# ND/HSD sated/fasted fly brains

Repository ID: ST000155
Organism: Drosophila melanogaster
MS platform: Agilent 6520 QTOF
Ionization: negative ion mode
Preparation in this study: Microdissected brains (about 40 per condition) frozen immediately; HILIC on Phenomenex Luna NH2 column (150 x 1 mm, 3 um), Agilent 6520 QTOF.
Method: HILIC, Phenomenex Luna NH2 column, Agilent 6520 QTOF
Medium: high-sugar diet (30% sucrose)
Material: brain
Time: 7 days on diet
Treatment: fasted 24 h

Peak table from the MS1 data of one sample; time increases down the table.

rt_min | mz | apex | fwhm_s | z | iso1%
1.86 | 826.535 | 1.0e3 | 14 | - | -
1.86 | 209.068 | 7.2e2 | 7 | - | -
1.86 | 364.223 | 7.1e2 | 12 | - | -
1.86 | 378.219 | 7.1e2 | 6 | - | -
1.86 | 705.462 | 6.5e2 | 12 | - | -
1.88 | 700.513 | 2.0e3 | 13 | - | -
1.88 | 686.488 | 1.8e3 | 7 | - | -
1.88 | 631.485 | 1.6e3 | 10 | - | -
1.88 | 355.264 | 1.6e3 | 7 | - | -
1.88 | 720.491 | 1.5e3 | 4 | - | -
1.88 | 657.494 | 1.4e3 | 11 | - | -
1.88 | 830.607 | 1.4e3 | 5 | - | -
1.88 | 685.527 | 1.1e3 | 12 | - | -
1.88 | 754.564 | 1.1e3 | 16 | - | -
1.88 | 724.506 | 1.1e3 | 12 | - | -
1.88 | 233.044 | 9.2e2 | 23 | - | -
1.88 | 710.476 | 8.5e2 | 8 | - | -
1.88 | 348.232 | 8.4e2 | 7 | - | -
1.88 | 722.487 | 8.3e2 | 21 | - | -
1.88 | 388.271 | 7.6e2 | 8 | - | -
1.88 | 156.946 | 7.5e2 | 25 | - | -
1.88 | 633.499 | 6.4e2 | 8 | - | -
1.88 | 616.508 | 6.4e2 | 4 | - | -
1.90 | 581.342 | 2.0e3 | 29 | - | -
1.90 | 680.321 | 1.3e3 | 9 | - | -
1.90 | 121.029 | 8.2e2 | 22 | - | -
1.90 | 568.505 | 7.2e2 | 13 | - | -
1.90 | 824.545 | 7.1e2 | 9 | - | -
1.91 | 176.045 | 1.9e3 | 29 | - | -
1.91 | 849.605 | 1.2e3 | 35 | - | -
1.91 | 210.916 | 1.1e3 | 39 | - | -
1.91 | 134.973 | 9.5e2 | 12 | - | -
1.91 | 473.276 | 9.3e2 | 11 | - | -
1.91 | 770.566 | 9.1e2 | 26 | - | -
1.91 | 828.561 | 8.5e2 | 8 | - | -
1.91 | 122.967 | 7.6e2 | 33 | - | -
1.91 | 390.288 | 6.3e2 | 12 | - | -
1.93 | 232.923 | 2.0e3 | 15 | - | -
1.93 | 176.982 | 9.3e2 | 26 | - | -
1.95 | 743.241 | 8.1e2 | 13 | - | -
1.98 | 654.580 | 1.7e3 | 32 | - | -
1.98 | 524.276 | 1.4e3 | 31 | - | -
1.98 | 401.271 | 7.8e2 | 12 | - | -
1.98 | 597.338 | 7.5e2 | 26 | - | -
2.00 | 823.584 | 1.2e3 | 29 | - | -
2.00 | 285.096 | 8.4e2 | 7 | - | -
2.00 | 853.542 | 7.4e2 | 24 | - | -
2.00 | 315.076 | 6.7e2 | 21 | - | -
2.00 | 358.288 | 6.7e2 | 13 | - | -
2.01 | 698.409 | 1.8e3 | 9 | - | -
2.01 | 171.135 | 1.0e3 | 8 | - | -
2.01 | 637.587 | 8.4e2 | 26 | - | -
2.01 | 780.544 | 6.8e2 | 19 | - | -
2.01 | 371.073 | 6.6e2 | 6 | - | -
2.03 | 756.569 | 1.5e3 | 12 | - | -
2.03 | 508.478 | 1.4e3 | 14 | - | -
2.03 | 338.331 | 1.3e3 | 11 | - | -
2.03 | 141.016 | 1.3e3 | 21 | - | -
2.03 | 138.941 | 1.0e3 | 25 | - | -
2.03 | 765.537 | 8.5e2 | 20 | - | -
2.03 | 193.050 | 8.2e2 | 18 | - | -
2.03 | 256.235 | 7.5e2 | 15 | - | -
2.03 | 439.321 | 7.1e2 | 28 | - | -
2.05 | 852.539 | 1.3e3 | 34 | - | -
2.05 | 549.536 | 1.1e3 | 24 | - | -
2.05 | 566.349 | 9.8e2 | 14 | - | -
2.05 | 828.571 | 7.6e2 | 11 | 1 | 67
2.06 | 176.063 | 1.4e3 | 6 | - | -
2.06 | 723.490 | 1.2e3 | 12 | - | -
2.06 | 360.195 | 9.8e2 | 31 | - | -
2.06 | 587.511 | 8.0e2 | 18 | - | -
2.06 | 192.902 | 7.4e2 | 18 | - | -
2.06 | 473.266 | 6.5e2 | 10 | - | -
2.08 | 830.598 | 1.4e3 | 23 | - | -
2.08 | 284.273 | 1.2e3 | 28 | - | -
2.08 | 98.951 | 1.1e3 | 14 | - | -
2.08 | 132.936 | 1.1e3 | 121 | - | -
2.08 | 757.567 | 1.1e3 | 30 | - | -
2.08 | 199.163 | 1.1e3 | 9 | - | -
2.08 | 418.324 | 1.0e3 | 28 | - | -
2.08 | 311.243 | 9.4e2 | 8 | - | -
2.08 | 240.059 | 8.8e2 | 5 | - | -
2.08 | 590.491 | 8.4e2 | 18 | - | -
2.08 | 609.553 | 7.9e2 | 30 | - | -
2.08 | 386.257 | 7.1e2 | 23 | - | -
2.08 | 149.006 | 7.0e2 | 19 | - | -
2.10 | 309.298 | 1.1e3 | 26 | - | -
2.10 | 721.475 | 8.8e2 | 18 | - | -
2.10 | 397.349 | 8.6e2 | 34 | - | -
2.10 | 618.519 | 8.2e2 | 21 | - | -
2.10 | 1034.999 | 7.3e2 | 12 | - | -
2.10 | 759.576 | 6.7e2 | 20 | - | -
2.10 | 550.535 | 6.7e2 | 20 | - | -
2.11 | 604.523 | 1.6e3 | 30 | - | -
2.11 | 577.563 | 1.3e3 | 23 | - | -
2.11 | 567.545 | 1.2e3 | 21 | - | -
2.11 | 395.223 | 1.1e3 | 14 | - | -
2.11 | 782.566 | 9.9e2 | 39 | - | -
2.11 | 704.475 | 9.1e2 | 10 | - | -
2.11 | 616.514 | 8.6e2 | 10 | - | -
2.11 | 674.487 | 8.5e2 | 20 | - | -
2.11 | 224.027 | 8.2e2 | 28 | - | -
2.11 | 529.458 | 7.3e2 | 16 | - | -
2.11 | 60.018 | 6.5e2 | 37 | - | -
2.11 | 390.279 | 6.4e2 | 15 | - | -
2.13 | 508.474 | 1.5e3 | 14 | - | -
2.13 | 570.469 | 1.4e3 | 29 | - | -
2.13 | 507.487 | 9.9e2 | 24 | - | -
2.13 | 813.547 | 9.9e2 | 34 | - | -
2.13 | 734.403 | 9.3e2 | 17 | - | -
2.13 | 806.568 | 9.1e2 | 19 | 1 | 62
2.13 | 672.466 | 8.2e2 | 21 | - | -
2.13 | 856.566 | 7.4e2 | 19 | - | -
2.13 | 580.527 | 6.9e2 | 21 | - | -
2.13 | 392.241 | 6.7e2 | 11 | - | -
2.15 | 253.092 | 2.0e3 | 26 | - | -
2.15 | 789.547 | 1.9e3 | 22 | - | -
2.15 | 671.465 | 1.8e3 | 38 | 1 | 44
2.15 | 698.447 | 1.7e3 | 16 | - | -
2.15 | 342.255 | 1.7e3 | 11 | - | -
2.15 | 227.202 | 1.6e3 | 21 | - | -
2.15 | 308.223 | 1.5e3 | 46 | - | -
2.15 | 297.047 | 1.3e3 | 27 | - | -
2.15 | 170.118 | 1.2e3 | 41 | - | -
2.15 | 378.219 | 1.0e3 | 13 | - | -
2.15 | 534.489 | 9.5e2 | 26 | - | -
2.15 | 784.576 | 8.0e2 | 21 | - | -
2.15 | 331.227 | 7.1e2 | 13 | - | -
2.15 | 352.318 | 6.4e2 | 18 | - | -
2.16 | 538.518 | 1.9e3 | 21 | - | -
2.16 | 832.585 | 1.7e3 | 18 | 1 | 62
2.16 | 756.561 | 1.6e3 | 16 | - | -
2.16 | 402.311 | 1.6e3 | 19 | - | -
2.16 | 585.511 | 1.5e3 | 28 | - | -
2.16 | 310.308 | 1.3e3 | 21 | - | -
2.16 | 673.478 | 1.3e3 | 27 | - | -
2.16 | 388.276 | 1.2e3 | 14 | - | -
2.16 | 546.458 | 1.2e3 | 29 | - | -
2.16 | 364.358 | 1.1e3 | 18 | - | -
2.16 | 313.255 | 1.0e3 | 26 | - | -
2.16 | 395.213 | 1.0e3 | 15 | - | -
2.16 | 701.514 | 1.0e3 | 28 | - | -
2.16 | 326.233 | 9.8e2 | 25 | - | -
2.16 | 352.248 | 9.7e2 | 19 | - | -
2.16 | 858.585 | 8.3e2 | 24 | - | -
2.16 | 828.582 | 7.7e2 | 13 | - | -
2.16 | 732.522 | 7.6e2 | 13 | - | -
2.16 | 247.046 | 7.6e2 | 20 | - | -
2.16 | 428.337 | 6.5e2 | 9 | - | -
2.18 | 370.261 | 1.9e3 | 42 | 1 | 33
2.18 | 219.174 | 1.8e3 | 30 | - | -
2.18 | 544.453 | 1.8e3 | 30 | - | -
2.18 | 688.543 | 1.5e3 | 9 | - | -
2.18 | 543.462 | 1.4e3 | 29 | - | -
2.18 | 355.167 | 1.2e3 | 23 | - | -
2.18 | 310.303 | 1.2e3 | 22 | - | -
2.18 | 316.242 | 9.6e2 | 26 | - | -
2.18 | 343.318 | 9.5e2 | 22 | - | -
2.18 | 704.461 | 8.8e2 | 5 | - | -
2.18 | 334.307 | 8.0e2 | 26 | - | -
2.18 | 587.509 | 7.2e2 | 16 | - | -
2.18 | 404.301 | 7.0e2 | 7 | - | -
2.18 | 240.062 | 6.9e2 | 10 | - | -
2.18 | 337.220 | 6.5e2 | 14 | - | -
2.20 | 290.210 | 1.8e3 | 22 | - | -
2.20 | 613.542 | 1.8e3 | 26 | 1 | 54
2.20 | 277.225 | 1.6e3 | 16 | - | -
2.20 | 758.569 | 1.6e3 | 22 | 1 | 39
2.20 | 379.219 | 1.5e3 | 30 | - | -
2.20 | 655.583 | 1.3e3 | 28 | - | -
2.20 | 725.509 | 1.2e3 | 37 | - | -
2.20 | 723.497 | 1.2e3 | 10 | - | -
2.20 | 631.554 | 1.1e3 | 9 | 1 | 49
2.20 | 724.499 | 9.4e2 | 17 | - | -
2.20 | 321.215 | 8.9e2 | 14 | - | -
2.20 | 582.344 | 8.3e2 | 24 | - | -
2.20 | 616.519 | 8.1e2 | 8 | - | -
2.20 | 427.357 | 7.4e2 | 11 | - | -
2.20 | 392.203 | 7.3e2 | 13 | - | -
2.20 | 365.235 | 6.6e2 | 14 | - | -
2.21 | 330.224 | 2.1e3 | 10 | - | -
2.21 | 176.067 | 2.0e3 | 8 | - | -
2.21 | 227.200 | 1.4e3 | 27 | - | -
2.21 | 302.283 | 1.4e3 | 24 | - | -
2.21 | 334.235 | 1.2e3 | 16 | - | -
2.21 | 431.139 | 1.2e3 | 9 | - | -
2.21 | 315.271 | 9.4e2 | 17 | - | -
2.21 | 282.426 | 8.2e2 | 11 | - | -
2.21 | 786.547 | 7.2e2 | 19 | - | -
2.21 | 253.037 | 6.7e2 | 15 | - | -
2.21 | 368.317 | 6.7e2 | 6 | - | -
2.21 | 158.125 | 6.5e2 | 23 | - | -
2.21 | 727.988 | 6.5e2 | 11 | - | -
2.21 | 361.199 | 6.4e2 | 16 | - | -
2.23 | 618.512 | 6.5e2 | 9 | - | -
2.23 | 590.486 | 6.3e2 | 11 | - | -
2.25 | 395.217 | 1.1e3 | 8 | - | -
2.25 | 375.207 | 1.1e3 | 19 | - | -
2.25 | 311.237 | 8.8e2 | 9 | - | -
2.25 | 586.510 | 8.6e2 | 32 | - | -
2.25 | 363.228 | 8.0e2 | 9 | - | -
2.25 | 409.209 | 7.8e2 | 28 | - | -
2.25 | 306.209 | 6.4e2 | 9 | - | -
2.26 | 350.238 | 1.8e3 | 21 | - | -
2.26 | 391.200 | 1.7e3 | 5 | - | -
2.26 | 378.223 | 1.4e3 | 13 | - | -
2.26 | 391.250 | 1.2e3 | 5 | - | -
2.26 | 338.333 | 1.2e3 | 13 | - | -
2.26 | 423.154 | 1.1e3 | 35 | - | -
2.26 | 721.483 | 6.9e2 | 12 | - | -
2.28 | 333.232 | 8.7e2 | 19 | - | -
2.28 | 415.242 | 7.0e2 | 18 | - | -
2.30 | 394.216 | 8.6e2 | 19 | - | -
2.30 | 321.215 | 7.4e2 | 20 | - | -
2.30 | 138.943 | 7.2e2 | 8 | - | -
2.31 | 123.011 | 1.3e3 | 20 | - | -
2.31 | 299.260 | 6.7e2 | 7 | - | -
2.36 | 194.940 | 8.6e2 | 7 | - | -
2.41 | 346.215 | 1.6e3 | 28 | - | -
2.41 | 352.241 | 8.1e2 | 12 | - | -
2.41 | 386.252 | 8.1e2 | 18 | - | -
2.41 | 297.046 | 7.6e2 | 6 | - | -
2.43 | 355.170 | 1.4e3 | 17 | 1 | 30
2.43 | 334.231 | 1.1e3 | 10 | - | -
2.43 | 212.072 | 8.3e2 | 11 | - | -
2.43 | 315.268 | 8.1e2 | 12 | - | -
2.45 | 395.213 | 1.3e3 | 13 | - | -
2.45 | 362.210 | 1.2e3 | 30 | - | -
2.45 | 374.287 | 1.1e3 | 11 | - | -
2.45 | 866.008 | 7.5e2 | 8 | - | -
2.45 | 363.228 | 6.7e2 | 12 | - | -
2.46 | 1016.989 | 1.8e3 | 19 | 1 | 38
2.46 | 691.975 | 1.3e3 | 51 | - | -
2.46 | 375.209 | 1.2e3 | 10 | - | -
2.46 | 537.507 | 1.0e3 | 8 | - | -
2.46 | 380.222 | 9.9e2 | 37 | - | -
2.46 | 626.546 | 8.7e2 | 8 | - | -
2.46 | 867.002 | 8.4e2 | 6 | - | -
2.46 | 149.003 | 7.7e2 | 10 | - | -
2.46 | 331.231 | 6.9e2 | 13 | - | -
2.48 | 385.178 | 2.0e3 | 36 | 1 | 36
2.48 | 364.220 | 1.8e3 | 8 | - | -
2.48 | 328.249 | 1.5e3 | 18 | - | -
2.48 | 156.944 | 1.1e3 | 15 | - | -
2.48 | 366.338 | 1.1e3 | 13 | - | -
2.48 | 940.001 | 1.1e3 | 15 | - | -
2.48 | 366.232 | 9.6e2 | 23 | - | -
2.48 | 409.204 | 8.4e2 | 5 | - | -
2.48 | 168.962 | 8.4e2 | 36 | - | -
2.48 | 994.030 | 8.0e2 | 16 | - | -
2.48 | 827.987 | 7.9e2 | 16 | - | -
2.48 | 807.990 | 7.4e2 | 16 | - | -
2.48 | 794.005 | 6.4e2 | 15 | - | -
2.50 | 727.548 | 1.3e3 | 11 | - | -
2.50 | 352.856 | 9.7e2 | 10 | - | -
2.51 | 143.107 | 1.9e3 | 68 | - | -
2.51 | 232.922 | 1.4e3 | 14 | - | -
2.51 | 129.092 | 7.8e2 | 16 | - | -
2.51 | 61.989 | 6.3e2 | 18 | - | -
2.53 | 115.076 | 1.4e3 | 20 | - | -
2.53 | 730.568 | 9.1e2 | 15 | - | -
2.53 | 659.498 | 8.4e2 | 12 | - | -
2.53 | 292.890 | 7.2e2 | 9 | - | -
2.53 | 389.252 | 6.5e2 | 5 | - | -
2.55 | 199.154 | 1.4e3 | 9 | - | -
2.55 | 212.075 | 1.3e3 | 23 | - | -
2.55 | 409.307 | 1.2e3 | 8 | - | -
2.55 | 998.017 | 8.9e2 | 17 | - | -
2.55 | 962.999 | 8.0e2 | 16 | - | -
2.55 | 161.028 | 7.4e2 | 20 | - | -
2.55 | 1036.067 | 6.4e2 | 18 | - | -
2.56 | 1034.989 | 1.5e3 | 18 | - | -
2.56 | 727.993 | 1.5e3 | 14 | - | -
2.56 | 1031.978 | 1.2e3 | 22 | - | -
2.56 | 867.001 | 1.0e3 | 15 | - | -
2.56 | 855.978 | 9.5e2 | 16 | - | -
2.56 | 1010.027 | 9.1e2 | 17 | - | -
2.56 | 258.921 | 8.6e2 | 13 | - | -
2.56 | 370.255 | 8.2e2 | 6 | - | -
2.56 | 984.999 | 7.3e2 | 13 | - | -
2.56 | 373.274 | 6.4e2 | 9 | - | -
2.56 | 605.996 | 6.3e2 | 55 | - | -
2.58 | 372.274 | 1.2e3 | 7 | - | -
2.58 | 369.243 | 9.8e2 | 9 | - | -
2.58 | 866.003 | 9.7e2 | 9 | - | -
2.58 | 236.176 | 9.3e2 | 12 | - | -
2.58 | 179.073 | 8.7e2 | 8 | - | -
2.58 | 230.091 | 6.7e2 | 6 | - | -
2.60 | 171.138 | 1.5e3 | 62 | - | -
2.60 | 388.268 | 9.4e2 | 11 | - | -
2.60 | 121.030 | 7.8e2 | 23 | - | -
2.61 | 697.480 | 1.9e3 | 6 | - | -
2.61 | 804.573 | 1.7e3 | 4 | 1 | 44
2.61 | 671.465 | 1.4e3 | 6 | - | -
2.61 | 698.484 | 1.4e3 | 8 | - | -
2.61 | 758.563 | 1.3e3 | 6 | 1 | 34
2.61 | 723.499 | 1.1e3 | 7 | - | -
2.61 | 700.502 | 1.0e3 | 8 | - | -
2.61 | 768.538 | 9.9e2 | 5 | 1 | 56
2.61 | 832.585 | 9.5e2 | 10 | - | -
2.61 | 831.594 | 7.7e2 | 6 | - | -
2.61 | 833.601 | 7.3e2 | 5 | - | -
2.63 | 812.543 | 1.7e3 | 6 | 1 | 44
2.63 | 278.176 | 1.5e3 | 6 | - | -
2.63 | 802.560 | 1.5e3 | 4 | 1 | 50
2.63 | 183.149 | 9.8e2 | 10 | - | -
2.63 | 826.551 | 8.0e2 | 5 | - | -
2.63 | 854.560 | 7.1e2 | 12 | 1 | 66
2.63 | 829.577 | 6.9e2 | 8 | - | -
2.63 | 786.537 | 6.9e2 | 5 | - | -
2.63 | 757.569 | 6.3e2 | 7 | - | -
2.65 | 762.528 | 1.3e3 | 5 | 1 | 60
2.65 | 401.300 | 1.1e3 | 5 | - | -
2.66 | 852.540 | 9.1e2 | 11 | - | -
2.66 | 695.462 | 7.5e2 | 7 | - | -
2.68 | 409.235 | 1.6e3 | 6 | - | -
2.68 | 504.306 | 1.5e3 | 6 | - | -
2.68 | 616.326 | 1.5e3 | 6 | - | -
2.68 | 506.323 | 1.4e3 | 5 | - | -
2.68 | 480.306 | 1.2e3 | 5 | - | -
2.68 | 461.268 | 8.0e2 | 5 | - | -
2.68 | 133.051 | 6.9e2 | 11 | - | -
2.68 | 596.532 | 6.5e2 | 15 | - | -
2.70 | 614.310 | 1.9e3 | 7 | 1 | 39
2.70 | 590.312 | 1.9e3 | 7 | - | -
2.70 | 651.604 | 1.8e3 | 12 | - | -
2.70 | 528.289 | 1.8e3 | 6 | - | -
2.70 | 478.291 | 1.6e3 | 7 | 1 | 27
2.70 | 588.297 | 1.5e3 | 6 | - | -
2.70 | 526.318 | 1.5e3 | 6 | - | -
2.70 | 530.296 | 1.3e3 | 6 | - | -
2.70 | 455.215 | 7.0e2 | 7 | - | -
2.71 | 407.223 | 1.7e3 | 8 | - | -
2.71 | 280.413 | 7.0e2 | 9 | - | -
2.73 | 346.180 | 1.0e3 | 4 | - | -
2.73 | 349.069 | 8.5e2 | 4 | - | -
2.73 | 373.115 | 7.6e2 | 5 | - | -
2.73 | 254.248 | 6.4e2 | 5 | - | -
2.75 | 807.996 | 7.3e2 | 19 | - | -
2.75 | 194.080 | 6.6e2 | 12 | - | -
2.76 | 515.309 | 6.6e2 | 11 | - | -
2.78 | 192.903 | 8.4e2 | 10 | - | -
2.78 | 652.603 | 7.5e2 | 12 | - | -
2.80 | 129.090 | 7.7e2 | 6 | - | -
2.81 | 208.071 | 7.5e2 | 11 | - | -
2.85 | 826.517 | 1.0e3 | 18 | 1 | 56
2.85 | 466.330 | 7.7e2 | 9 | - | -
2.86 | 752.554 | 1.1e3 | 8 | - | -
2.88 | 718.765 | 1.2e3 | 6 | - | -
2.88 | 253.217 | 1.1e3 | 9 | - | -
2.88 | 824.513 | 9.1e2 | 12 | 1 | 55
2.90 | 676.525 | 1.8e3 | 7 | - | -
2.90 | 674.509 | 1.6e3 | 5 | 1 | 43
2.90 | 797.513 | 1.5e3 | 8 | - | -
2.90 | 842.494 | 6.9e2 | 12 | - | -
2.91 | 822.499 | 8.6e2 | 11 | 1 | 51
2.93 | 684.462 | 1.4e3 | 6 | - | -
2.93 | 796.481 | 7.1e2 | 14 | - | -
2.95 | 800.493 | 9.8e2 | 14 | 1 | 63
2.98 | 285.099 | 1.6e3 | 45 | - | -
2.98 | 156.947 | 1.1e3 | 21 | - | -
3.00 | 174.954 | 1.4e3 | 56 | - | -
3.00 | 134.048 | 8.6e2 | 4 | - | -
3.01 | 651.607 | 9.5e2 | 7 | - | -
3.01 | 192.068 | 9.0e2 | 11 | - | -
3.01 | 199.169 | 8.3e2 | 44 | - | -
3.01 | 192.900 | 7.7e2 | 22 | - | -
3.03 | 278.248 | 1.9e3 | 19 | - | -
3.03 | 171.138 | 1.7e3 | 30 | - | -
3.03 | 194.938 | 1.5e3 | 34 | - | -
3.03 | 176.048 | 1.1e3 | 7 | - | -
3.03 | 623.570 | 1.1e3 | 12 | - | -
3.03 | 150.935 | 9.3e2 | 25 | - | -
3.03 | 98.951 | 8.4e2 | 22 | - | -
3.03 | 227.199 | 6.5e2 | 11 | - | -
3.05 | 173.956 | 1.9e3 | 16 | - | -
3.05 | 141.016 | 1.2e3 | 18 | - | -
3.05 | 1010.565 | 6.3e2 | 9 | 1 | 73
3.06 | 235.179 | 1.9e3 | 11 | - | -
3.06 | 210.913 | 1.2e3 | 38 | - | -
3.06 | 270.880 | 1.2e3 | 39 | - | -
3.06 | 192.903 | 9.7e2 | 23 | - | -
3.06 | 285.046 | 9.6e2 | 36 | - | -
3.06 | 336.326 | 8.7e2 | 21 | - | -
3.06 | 186.973 | 7.9e2 | 24 | - | -
3.06 | 129.090 | 7.6e2 | 28 | - | -
3.08 | 134.045 | 1.3e3 | 26 | - | -
3.08 | 132.936 | 9.9e2 | 33 | - | -
3.08 | 212.074 | 8.5e2 | 20 | - | -
3.08 | 651.601 | 8.5e2 | 22 | 1 | 50
3.10 | 709.527 | 1.7e3 | 10 | - | -
3.10 | 193.056 | 9.2e2 | 25 | - | -
3.10 | 233.044 | 7.4e2 | 33 | - | -
3.10 | 727.990 | 7.1e2 | 13 | - | -
3.10 | 579.347 | 6.5e2 | 10 | - | -
3.11 | 208.070 | 1.1e3 | 30 | - | -
3.11 | 609.380 | 1.0e3 | 9 | 1 | 46
3.11 | 688.780 | 7.2e2 | 12 | - | -
3.16 | 681.494 | 1.3e3 | 18 | 1 | 44
3.16 | 697.467 | 7.0e2 | 16 | - | -
